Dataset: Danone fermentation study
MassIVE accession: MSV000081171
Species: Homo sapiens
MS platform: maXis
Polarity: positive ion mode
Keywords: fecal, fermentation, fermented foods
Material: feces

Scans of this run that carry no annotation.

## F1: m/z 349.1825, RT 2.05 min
[131.040,2];
[149.039,3];
[153.053,4];
[167.033,2];
[185.079,27];
[186.087,3];
[194.081,2];
[203.083,1];
[211.080,3];
[230.138,2];
[255.092,2];
[263.999,2];
[265.025,2];
[269.117,2];
[285.062,2];
[287.097,2];
[299.706,2];
[349.183,100]

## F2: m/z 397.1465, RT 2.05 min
[105.035,11];
[151.043,11];
[201.065,11];
[219.032,9];
[222.065,11];
[234.080,19];
[254.047,10];
[280.039,9];
[293.072,9];
[319.183,9];
[321.069,9];
[337.106,9];
[348.110,9];
[350.119,9];
[352.187,9];
[372.111,10];
[374.068,10];
[397.146,100]

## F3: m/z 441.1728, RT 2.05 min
[84.961,7];
[105.030,11];
[149.056,7];
[171.118,8];
[204.072,9];
[215.023,11];
[233.079,28];
[243.093,9];
[243.124,9];
[255.167,8];
[267.056,12];
[386.827,8];
[394.157,9];
[402.105,8];
[407.086,8];
[438.221,8];
[439.206,11];
[441.173,100]

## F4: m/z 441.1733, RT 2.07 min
[85.025,11];
[107.045,10];
[133.082,12];
[164.074,12];
[177.026,10];
[178.069,11];
[212.019,16];
[233.076,50];
[262.047,10];
[265.088,10];
[271.095,10];
[334.095,12];
[372.081,10];
[407.087,11];
[421.761,14];
[433.136,10];
[433.720,12];
[441.175,100]

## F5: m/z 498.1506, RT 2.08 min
[115.037,26];
[133.046,16];
[141.091,9];
[153.053,22];
[154.058,10];
[170.056,16];
[185.081,100];
[186.077,9];
[193.081,10];
[199.020,8];
[211.098,9];
[259.072,9];
[261.105,9];
[278.046,9];
[299.115,8];
[317.123,10];
[400.121,12];
[498.148,34]

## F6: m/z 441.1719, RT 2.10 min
[140.106,7];
[146.096,6];
[154.056,9];
[168.995,10];
[187.052,6];
[189.091,6];
[195.019,9];
[233.061,11];
[238.077,7];
[239.047,7];
[249.042,13];
[273.094,8];
[277.093,10];
[334.063,11];
[337.112,7];
[421.699,7];
[438.665,7];
[441.176,100]

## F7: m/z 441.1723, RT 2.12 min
[113.071,4];
[115.071,3];
[125.062,4];
[127.074,3];
[129.050,3];
[134.038,3];
[163.081,3];
[179.071,3];
[229.124,3];
[233.080,11];
[238.121,3];
[259.087,4];
[272.195,3];
[277.106,4];
[281.150,3];
[334.095,3];
[355.064,3];
[441.173,100]

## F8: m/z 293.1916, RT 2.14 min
[102.088,15];
[105.032,10];
[123.118,23];
[145.051,22];
[161.041,9];
[161.133,11];
[162.082,12];
[178.997,15];
[179.038,10];
[179.070,10];
[193.138,48];
[198.984,10];
[202.105,61];
[206.142,9];
[257.148,10];
[262.058,10];
[281.943,10];
[293.189,100]

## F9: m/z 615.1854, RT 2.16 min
[147.169,8];
[149.055,10];
[162.064,7];
[214.865,7];
[283.152,7];
[301.071,26];
[337.105,100];
[338.085,9];
[338.116,29];
[339.158,8];
[347.017,7];
[383.174,7];
[385.063,8];
[421.739,11];
[458.124,7];
[516.602,7];
[535.224,8];
[554.546,7]

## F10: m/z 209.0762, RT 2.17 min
[99.042,6];
[103.124,6];
[105.033,23];
[120.078,6];
[122.108,7];
[134.022,7];
[137.062,7];
[147.122,6];
[149.058,46];
[149.093,7];
[169.034,5];
[169.123,5];
[178.087,5];
[191.106,6];
[194.056,5];
[197.023,8];
[207.009,7];
[209.078,100]

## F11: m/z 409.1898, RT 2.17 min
[97.027,41];
[166.059,48];
[178.123,39];
[199.082,45];
[208.090,39];
[210.084,42];
[253.039,55];
[270.097,38];
[298.096,54];
[317.767,48];
[327.103,39];
[331.069,38];
[344.138,52];
[387.096,54];
[389.151,38];
[391.175,85];
[392.198,100];
[407.190,39]

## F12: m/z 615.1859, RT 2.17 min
[177.054,4];
[185.157,4];
[188.008,5];
[251.109,4];
[281.133,5];
[285.064,4];
[301.071,24];
[329.074,4];
[337.105,100];
[338.107,28];
[394.055,4];
[400.987,4];
[426.084,4];
[459.089,6];
[529.159,5];
[547.499,4];
[572.222,4];
[609.961,4]

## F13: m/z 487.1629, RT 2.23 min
[142.086,6];
[173.082,6];
[209.078,57];
[210.080,13];
[211.093,11];
[221.121,8];
[240.077,8];
[241.131,8];
[268.080,6];
[271.046,7];
[290.201,7];
[301.071,100];
[302.072,13];
[313.112,6];
[370.129,7];
[373.011,6];
[374.938,7];
[484.193,7]

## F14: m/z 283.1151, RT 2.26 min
[92.047,9];
[112.086,8];
[137.094,14];
[149.055,12];
[156.980,9];
[172.083,9];
[176.992,11];
[178.043,9];
[178.129,9];
[185.118,13];
[205.092,9];
[230.114,10];
[265.144,14];
[276.115,9];
[281.042,9];
[281.124,9];
[281.152,8];
[283.114,100]

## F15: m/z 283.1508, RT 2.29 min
[93.071,4];
[105.035,10];
[109.068,4];
[131.125,5];
[150.048,4];
[159.979,4];
[170.995,5];
[171.063,8];
[172.064,6];
[180.076,5];
[195.062,5];
[212.125,4];
[217.036,5];
[263.070,6];
[265.141,24];
[281.083,5];
[281.144,6];
[283.150,100]

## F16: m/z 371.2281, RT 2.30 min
[89.060,100];
[133.085,70];
[134.092,17];
[177.115,28];
[178.118,12];
[179.123,15];
[201.768,12];
[218.074,12];
[220.114,12];
[221.140,12];
[239.146,13];
[265.160,9];
[283.173,10];
[327.201,11];
[352.054,10];
[353.208,12];
[369.190,14];
[371.229,60]

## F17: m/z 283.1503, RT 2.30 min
[104.056,6];
[105.034,5];
[107.087,6];
[108.016,5];
[137.125,5];
[156.051,6];
[157.999,5];
[172.061,8];
[194.060,6];
[215.016,5];
[227.023,6];
[264.923,7];
[265.113,6];
[265.140,12];
[266.155,11];
[269.205,6];
[281.133,11];
[283.151,100]

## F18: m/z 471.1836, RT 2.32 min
[180.082,5];
[181.092,5];
[214.133,5];
[229.070,6];
[233.077,11];
[243.080,5];
[245.905,5];
[259.079,7];
[261.102,8];
[292.156,6];
[313.964,6];
[367.191,6];
[372.094,7];
[414.156,7];
[434.135,5];
[469.208,7];
[469.253,5];
[471.183,100]

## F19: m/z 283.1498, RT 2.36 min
[81.993,3];
[105.033,3];
[123.071,3];
[143.099,3];
[187.052,4];
[218.022,3];
[219.145,3];
[233.047,4];
[239.002,3];
[251.091,5];
[259.092,4];
[259.117,4];
[265.141,20];
[266.151,4];
[270.072,4];
[273.078,3];
[281.136,4];
[283.150,100]

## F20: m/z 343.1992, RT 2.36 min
[84.079,2];
[97.068,3];
[105.033,40];
[106.034,7];
[132.088,2];
[145.048,4];
[163.047,4];
[163.075,100];
[164.076,7];
[177.131,2];
[181.050,8];
[200.187,3];
[201.044,2];
[202.108,18];
[216.132,3];
[243.148,8];
[323.113,2];
[343.199,15]

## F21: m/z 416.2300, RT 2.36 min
[86.094,8];
[112.078,8];
[149.060,13];
[159.057,8];
[163.813,9];
[202.106,24];
[215.128,9];
[216.125,24];
[233.078,8];
[239.009,9];
[255.055,9];
[263.014,8];
[283.031,18];
[285.997,8];
[291.083,8];
[318.914,9];
[363.991,8];
[416.232,100]

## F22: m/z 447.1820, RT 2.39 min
[132.100,12];
[140.074,7];
[187.070,7];
[203.147,8];
[224.091,7];
[233.081,12];
[239.067,7];
[247.133,10];
[257.070,7];
[265.134,12];
[265.166,8];
[267.145,9];
[285.133,15];
[286.139,6];
[308.124,6];
[371.074,10];
[445.224,12];
[447.181,100]

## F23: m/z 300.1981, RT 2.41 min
[102.091,33];
[115.039,12];
[116.072,7];
[123.118,14];
[124.117,11];
[145.046,11];
[159.064,14];
[173.223,7];
[174.111,8];
[193.139,87];
[202.109,32];
[203.111,9];
[216.125,17];
[241.107,8];
[266.091,7];
[278.291,8];
[295.097,9];
[300.197,100]

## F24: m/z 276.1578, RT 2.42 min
[84.078,4];
[97.072,7];
[98.060,7];
[99.061,4];
[114.100,6];
[131.129,18];
[137.098,5];
[149.028,4];
[157.109,9];
[178.076,5];
[189.070,4];
[190.080,5];
[207.082,7];
[235.078,8];
[237.094,8];
[263.070,6];
[265.086,14];
[276.157,100]

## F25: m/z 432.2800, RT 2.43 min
[89.058,27];
[133.084,29];
[134.086,7];
[177.085,11];
[177.107,20];
[179.120,8];
[181.131,5];
[218.078,6];
[221.114,7];
[221.138,6];
[277.077,6];
[283.174,13];
[407.062,6];
[415.252,100];
[416.194,6];
[416.255,22];
[417.262,13];
[432.283,76]

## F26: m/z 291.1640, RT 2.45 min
[98.058,12];
[115.085,14];
[131.130,18];
[157.110,8];
[158.116,7];
[198.101,12];
[199.111,7];
[202.104,9];
[235.075,8];
[241.039,11];
[243.146,7];
[262.140,7];
[267.015,7];
[267.089,6];
[270.195,7];
[278.055,9];
[289.121,6];
[291.164,100]

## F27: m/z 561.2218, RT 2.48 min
[163.071,2];
[177.020,2];
[195.034,5];
[213.043,25];
[231.055,42];
[232.056,4];
[249.065,36];
[250.067,5];
[251.073,3];
[337.105,6];
[387.066,5];
[387.133,100];
[388.135,16];
[389.131,3];
[403.110,2];
[405.141,4];
[527.156,4]

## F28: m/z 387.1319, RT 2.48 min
[86.093,5];
[117.088,4];
[121.056,4];
[159.035,6];
[164.058,4];
[169.014,9];
[176.055,4];
[195.032,28];
[213.044,36];
[225.104,4];
[226.885,5];
[231.054,42];
[231.181,4];
[249.065,76];
[250.066,7];
[296.135,6];
[324.147,5];
[387.133,100]

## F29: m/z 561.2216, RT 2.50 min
[149.060,9];
[195.043,6];
[213.042,32];
[214.046,6];
[231.053,37];
[232.055,6];
[249.065,43];
[249.108,5];
[251.126,7];
[268.035,4];
[307.699,5];
[337.105,35];
[338.113,7];
[387.134,100];
[388.138,30];
[389.134,5];
[401.156,7];
[527.158,11]

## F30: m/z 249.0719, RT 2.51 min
[158.122,5];
[159.073,10];
[171.099,6];
[184.053,6];
[189.076,4];
[197.017,5];
[199.054,7];
[199.099,4];
[202.068,7];
[205.124,4];
[209.003,5];
[215.025,14];
[215.132,5];
[236.089,6];
[239.078,5];
[240.080,6];
[247.119,6];
[249.074,100]

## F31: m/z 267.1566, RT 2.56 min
[86.094,8];
[105.070,7];
[135.078,6];
[149.056,7];
[151.029,7];
[159.078,9];
[169.041,7];
[174.064,7];
[187.079,7];
[197.131,7];
[200.072,7];
[217.830,7];
[233.080,7];
[235.066,10];
[249.016,10];
[249.111,25];
[249.148,21];
[267.159,100]

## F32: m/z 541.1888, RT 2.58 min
[83.051,5];
[245.055,4];
[261.116,6];
[263.147,4];
[275.088,5];
[304.135,5];
[319.131,5];
[329.095,5];
[337.102,24];
[338.105,14];
[379.158,5];
[401.856,5];
[454.123,5];
[492.994,4];
[510.009,5];
[523.262,6];
[539.266,9];
[541.194,100]

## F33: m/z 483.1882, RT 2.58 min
[97.025,9];
[169.083,10];
[187.074,15];
[190.065,15];
[207.100,22];
[210.047,9];
[213.113,12];
[233.074,9];
[239.126,11];
[245.152,10];
[263.101,9];
[268.054,10];
[268.082,14];
[289.097,10];
[363.140,10];
[480.196,19];
[481.175,11];
[481.258,100]

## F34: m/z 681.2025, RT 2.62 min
[213.112,3];
[269.094,3];
[337.104,50];
[338.059,2];
[338.107,8];
[339.145,3];
[359.207,2];
[365.134,100];
[366.141,28];
[367.137,6];
[425.678,3];
[432.457,2];
[453.081,2];
[519.156,5];
[644.410,2];
[678.293,3];
[681.202,17]

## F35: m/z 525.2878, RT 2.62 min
[181.048,10];
[185.076,2];
[199.059,1];
[219.092,1];
[267.148,2];
[281.139,2];
[337.105,3];
[339.158,1];
[343.097,1];
[344.107,1];
[391.933,1];
[393.237,1];
[441.994,1];
[477.147,1];
[500.654,1];
[522.332,1];
[523.263,1];
[525.288,100]

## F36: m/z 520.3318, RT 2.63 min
[89.058,42];
[90.063,8];
[133.086,32];
[165.090,10];
[177.111,17];
[233.076,12];
[239.143,11];
[334.123,8];
[337.098,11];
[359.105,9];
[364.113,7];
[503.304,100];
[504.307,16];
[505.310,8];
[517.187,12];
[517.232,42];
[518.237,11];
[520.334,72]

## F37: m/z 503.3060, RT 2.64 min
[89.058,90];
[90.061,12];
[133.085,94];
[134.096,7];
[177.112,64];
[177.790,8];
[221.141,25];
[222.145,12];
[223.154,7];
[234.110,8];
[257.089,9];
[285.121,7];
[309.186,13];
[321.016,9];
[384.091,11];
[459.279,9];
[477.238,8];
[503.307,100]

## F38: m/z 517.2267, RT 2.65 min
[89.057,36];
[133.085,17];
[149.059,10];
[173.079,10];
[177.111,31];
[204.137,8];
[233.081,14];
[252.225,8];
[279.123,9];
[291.119,13];
[338.171,11];
[350.210,9];
[365.102,9];
[503.304,65];
[504.315,17];
[515.186,30];
[515.243,11];
[517.226,100]

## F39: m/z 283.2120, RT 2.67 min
[99.045,14];
[105.031,22];
[112.086,100];
[121.029,16];
[123.041,35];
[143.087,25];
[150.115,13];
[156.013,18];
[165.093,22];
[166.080,13];
[167.141,17];
[207.105,13];
[225.109,22];
[247.130,18];
[248.058,12];
[251.129,12];
[265.144,46];
[266.150,13]

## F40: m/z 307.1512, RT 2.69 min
[82.074,10];
[85.066,9];
[105.033,10];
[116.070,9];
[133.161,8];
[141.090,8];
[157.069,19];
[165.065,9];
[174.090,11];
[179.110,12];
[182.974,15];
[232.979,9];
[238.019,10];
[243.067,10];
[247.126,10];
[305.097,11];
[305.131,18];
[307.154,100]

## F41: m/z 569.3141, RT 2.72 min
[133.085,2];
[170.061,1];
[181.048,2];
[189.090,1];
[193.079,1];
[211.094,1];
[233.074,2];
[233.106,1];
[247.088,1];
[249.112,13];
[250.119,1];
[251.121,2];
[253.131,1];
[267.121,3];
[293.089,1];
[337.110,2];
[339.116,1];
[569.315,100]

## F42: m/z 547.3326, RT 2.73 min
[87.043,5];
[89.058,54];
[90.062,6];
[133.084,63];
[177.112,28];
[181.052,6];
[221.141,6];
[229.042,5];
[230.095,5];
[233.078,15];
[321.149,5];
[337.104,100];
[338.107,15];
[353.220,7];
[365.131,7];
[408.077,5];
[545.200,25];
[547.333,56]

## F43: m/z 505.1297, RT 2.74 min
[147.047,9];
[147.116,8];
[149.056,14];
[163.071,8];
[195.082,8];
[223.110,10];
[265.070,8];
[267.154,11];
[293.129,10];
[311.014,8];
[329.174,19];
[337.099,12];
[347.181,8];
[443.124,8];
[478.049,8];
[502.179,10];
[502.285,11];
[505.129,100]

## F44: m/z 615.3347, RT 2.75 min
[167.070,14];
[173.061,18];
[181.050,100];
[182.046,11];
[297.099,13];
[298.186,20];
[313.087,13];
[343.108,26];
[344.104,16];
[368.207,16];
[387.226,87];
[388.233,14];
[415.198,14];
[430.106,12];
[435.167,13];
[526.281,27];
[590.284,11];
[615.341,81]

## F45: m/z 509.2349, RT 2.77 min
[137.059,15];
[147.044,12];
[151.042,9];
[177.106,13];
[193.049,9];
[197.015,9];
[265.140,19];
[267.156,100];
[268.162,14];
[269.137,7];
[293.162,8];
[294.157,7];
[312.146,10];
[329.172,14];
[340.706,8];
[348.184,9];
[351.077,10];
[377.671,8]

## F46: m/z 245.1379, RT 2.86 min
[83.085,6];
[97.101,8];
[107.087,2];
[117.073,2];
[118.073,1];
[125.095,25];
[126.104,1];
[135.082,2];
[143.103,2];
[153.091,2];
[171.101,11];
[189.083,2];
[189.111,32];
[190.117,3];
[227.086,1];
[227.126,20];
[228.127,2];
[245.138,100]

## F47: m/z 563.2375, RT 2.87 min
[209.045,9];
[227.057,25];
[233.078,6];
[245.069,38];
[247.088,6];
[263.081,29];
[267.159,8];
[301.063,7];
[301.095,52];
[319.075,7];
[319.106,100];
[320.107,7];
[321.134,7];
[323.099,7];
[337.105,29];
[561.280,7];
[561.328,7];
[563.237,74]

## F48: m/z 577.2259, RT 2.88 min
[84.080,3];
[169.050,3];
[233.069,3];
[261.051,3];
[261.114,9];
[263.119,3];
[265.144,5];
[266.143,2];
[267.154,26];
[276.111,3];
[337.023,3];
[337.103,27];
[338.107,6];
[355.152,2];
[365.139,20];
[366.138,5];
[451.104,2];
[577.226,100]

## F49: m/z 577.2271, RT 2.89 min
[152.077,7];
[188.076,7];
[234.086,7];
[259.068,7];
[261.110,29];
[265.142,26];
[267.156,73];
[309.171,10];
[312.859,7];
[337.106,81];
[338.109,10];
[353.193,14];
[365.133,68];
[366.138,14];
[391.118,8];
[407.191,8];
[423.059,7];
[577.231,100]

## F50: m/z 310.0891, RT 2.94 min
[81.070,27];
[99.076,22];
[105.064,26];
[156.097,23];
[179.095,25];
[183.062,26];
[205.087,27];
[225.164,22];
[228.065,36];
[237.045,33];
[247.083,22];
[248.066,24];
[249.100,37];
[263.083,31];
[265.083,37];
[283.092,22];
[308.157,58];
[310.092,100]

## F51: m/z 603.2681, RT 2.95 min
[209.047,5];
[227.059,19];
[245.069,37];
[246.072,4];
[263.080,39];
[264.083,4];
[415.163,100];
[416.167,19];
[417.172,4];
[433.175,4]

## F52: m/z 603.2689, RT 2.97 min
[209.049,6];
[227.058,16];
[245.069,35];
[246.073,3];
[263.079,35];
[264.083,3];
[415.164,100];
[416.167,20];
[417.170,5];
[433.176,5]

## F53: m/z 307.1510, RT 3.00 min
[85.023,3];
[106.031,3];
[107.084,3];
[115.039,3];
[125.094,3];
[135.078,4];
[136.078,3];
[165.058,3];
[169.123,3];
[179.067,3];
[184.062,3];
[196.085,3];
[213.087,5];
[287.045,3];
[289.136,3];
[291.195,3];
[305.136,10];
[307.153,100]

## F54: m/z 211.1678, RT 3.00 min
[105.033,52];
[106.037,6];
[128.023,4];
[132.075,4];
[135.119,4];
[141.083,5];
[144.099,4];
[149.059,100];
[150.062,17];
[151.068,7];
[151.152,4];
[152.151,5];
[167.067,6];
[177.114,6];
[197.013,7];
[200.077,6];
[203.083,5];
[211.171,5]

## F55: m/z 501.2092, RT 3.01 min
[107.048,6];
[133.063,2];
[185.047,5];
[222.112,1];
[225.043,2];
[250.092,2];
[267.052,1];
[268.100,6];
[281.148,2];
[414.029,2];
[417.164,2];
[438.686,2];
[498.202,19];
[498.704,9];
[499.113,2];
[499.196,3];
[499.265,2];
[501.210,100]

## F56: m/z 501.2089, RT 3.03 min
[107.045,3];
[120.078,3];
[149.097,2];
[177.009,2];
[245.079,2];
[247.147,3];
[269.029,2];
[269.100,4];
[273.096,2];
[295.095,3];
[348.161,2];
[397.141,2];
[498.204,20];
[498.262,3];
[498.705,13];
[499.195,5];
[499.284,3];
[501.210,100]

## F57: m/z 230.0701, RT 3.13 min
[77.038,2];
[105.033,55];
[106.035,6];
[145.016,3];
[149.060,22];
[150.063,14];
[160.990,7];
[163.026,7];
[179.001,13];
[181.038,8];
[197.011,23];
[198.015,3];
[207.053,5];
[212.102,5];
[215.022,28];
[216.025,2];
[225.064,5];
[230.070,100]

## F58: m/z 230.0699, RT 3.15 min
[95.048,2];
[105.032,54];
[106.036,4];
[145.019,4];
[149.059,17];
[150.061,14];
[160.990,7];
[163.027,9];
[179.001,14];
[181.037,8];
[197.011,24];
[198.018,2];
[207.052,7];
[212.100,2];
[215.023,30];
[216.023,3];
[225.063,7];
[230.070,100]

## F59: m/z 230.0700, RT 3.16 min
[105.032,37];
[106.037,6];
[117.000,3];
[145.014,3];
[149.059,16];
[150.060,10];
[160.993,5];
[163.027,9];
[179.000,13];
[181.037,7];
[197.011,22];
[207.054,10];
[208.050,3];
[212.098,4];
[215.025,24];
[216.025,3];
[225.062,5];
[230.070,100]

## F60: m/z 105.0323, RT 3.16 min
[77.037,12];
[78.039,2];
[95.048,11];
[96.050,1];
[105.033,100]

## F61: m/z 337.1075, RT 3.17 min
[105.033,4];
[150.053,1];
[176.073,1];
[178.999,1];
[197.009,1];
[215.020,1];
[225.065,1];
[230.068,14];
[231.076,1];
[267.042,1];
[278.090,1];
[285.062,1];
[291.280,1];
[313.051,1];
[319.204,1];
[335.120,1];
[335.190,2];
[337.104,100]

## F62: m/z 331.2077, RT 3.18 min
[84.077,3];
[104.010,2];
[105.031,6];
[147.078,3];
[149.059,85];
[150.064,3];
[174.090,4];
[179.003,2];
[215.026,3];
[225.109,2];
[227.081,2];
[230.067,5];
[233.073,2];
[295.188,3];
[301.092,3];
[329.153,2];
[329.192,8];
[331.210,100]

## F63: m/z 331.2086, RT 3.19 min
[105.030,5];
[143.105,2];
[149.059,87];
[150.062,4];
[170.082,2];
[179.000,3];
[215.025,4];
[217.204,2];
[228.085,3];
[247.081,2];
[255.114,3];
[284.087,2];
[286.855,2];
[301.105,4];
[301.123,4];
[329.143,2];
[329.190,5];
[331.209,100]

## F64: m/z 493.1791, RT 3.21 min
[185.092,15];
[221.137,15];
[257.105,14];
[265.078,15];
[267.043,15];
[267.126,11];
[276.053,12];
[281.145,20];
[281.176,22];
[283.086,23];
[283.150,25];
[284.093,16];
[301.094,70];
[319.113,11];
[394.312,12];
[395.316,14];
[412.319,37];
[493.173,100]

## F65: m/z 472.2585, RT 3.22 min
[87.043,7];
[89.056,5];
[133.083,10];
[152.062,6];
[166.092,10];
[233.076,18];
[261.113,14];
[263.127,8];
[265.141,8];
[276.156,6];
[282.082,6];
[300.112,8];
[461.269,8];
[469.190,6];
[469.249,16];
[469.745,8];
[470.279,7];
[472.256,100]

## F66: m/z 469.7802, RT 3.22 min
[89.057,47];
[133.084,41];
[167.068,21];
[177.113,42];
[188.102,30];
[233.078,100];
[234.078,25];
[251.084,26];
[261.111,94];
[269.130,21];
[276.151,19];
[285.062,21];
[344.168,24];
[349.194,20];
[461.759,30];
[467.228,29];
[467.262,40];
[468.247,29]

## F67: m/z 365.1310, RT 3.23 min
[86.864,2];
[121.101,1];
[235.109,1];
[244.106,1];
[247.092,2];
[251.124,3];
[262.184,1];
[274.885,2];
[283.099,2];
[295.164,1];
[310.222,2];
[313.177,1];
[319.111,1];
[344.209,2];
[349.201,2];
[363.153,2];
[363.199,1];
[365.136,100]

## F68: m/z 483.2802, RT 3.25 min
[87.042,14];
[89.059,100];
[133.084,83];
[134.088,18];
[144.077,25];
[146.101,13];
[166.088,21];
[177.111,69];
[178.116,18];
[188.104,41];
[210.115,20];
[221.140,23];
[232.131,17];
[243.151,30];
[466.202,13];
[481.233,16];
[481.301,13];
[483.276,15]

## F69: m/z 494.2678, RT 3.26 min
[89.057,10];
[133.084,7];
[144.079,8];
[151.098,5];
[177.113,11];
[189.041,4];
[215.020,4];
[221.138,4];
[262.124,4];
[267.055,4];
[285.064,5];
[297.114,4];
[398.135,4];
[425.767,5];
[483.281,15];
[491.262,6];
[491.769,19];
[494.270,100]

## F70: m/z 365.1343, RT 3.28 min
[119.047,1];
[122.060,1];
[135.086,2];
[160.989,1];
[163.079,2];
[173.054,1];
[197.015,3];
[209.050,1];
[239.062,2];
[251.121,2];
[254.079,1];
[285.063,1];
[310.164,1];
[311.214,2];
[349.201,2];
[363.144,2];
[363.167,2];
[365.136,100]

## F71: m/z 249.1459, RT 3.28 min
[106.038,6];
[137.034,7];
[147.114,7];
[175.112,8];
[193.076,5];
[194.056,5];
[195.099,13];
[204.009,6];
[206.046,5];
[216.010,6];
[219.088,5];
[220.273,7];
[229.089,7];
[236.084,5];
[238.094,8];
[239.082,7];
[246.091,8];
[249.146,100]

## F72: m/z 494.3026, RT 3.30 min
[87.041,20];
[89.058,82];
[102.066,25];
[131.067,10];
[133.085,100];
[155.096,33];
[166.089,11];
[177.113,73];
[199.125,18];
[221.141,10];
[243.149,12];
[267.093,12];
[279.132,11];
[327.199,10];
[474.363,10];
[475.344,9];
[492.125,12];
[492.232,11]

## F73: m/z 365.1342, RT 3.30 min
[167.068,2];
[179.003,2];
[183.023,1];
[185.089,1];
[192.077,1];
[197.013,2];
[209.071,1];
[215.024,4];
[230.046,1];
[249.161,1];
[301.102,1];
[314.042,1];
[324.092,1];
[336.799,1];
[347.185,2];
[349.198,2];
[363.181,2];
[365.135,100]

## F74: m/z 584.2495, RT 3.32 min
[89.053,20];
[106.027,37];
[107.048,43];
[124.037,50];
[133.060,20];
[149.042,13];
[209.082,16];
[250.072,37];
[268.081,100];
[269.080,22];
[281.150,16];
[286.090,22];
[338.111,15];
[475.130,14];
[479.250,20];
[551.669,14];
[581.281,18];
[584.248,78]
